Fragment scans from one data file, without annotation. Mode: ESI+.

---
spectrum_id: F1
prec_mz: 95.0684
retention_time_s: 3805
masses: [95.0684,80.0488,67.0540,66.0458]
heights: [100,12,5,1]
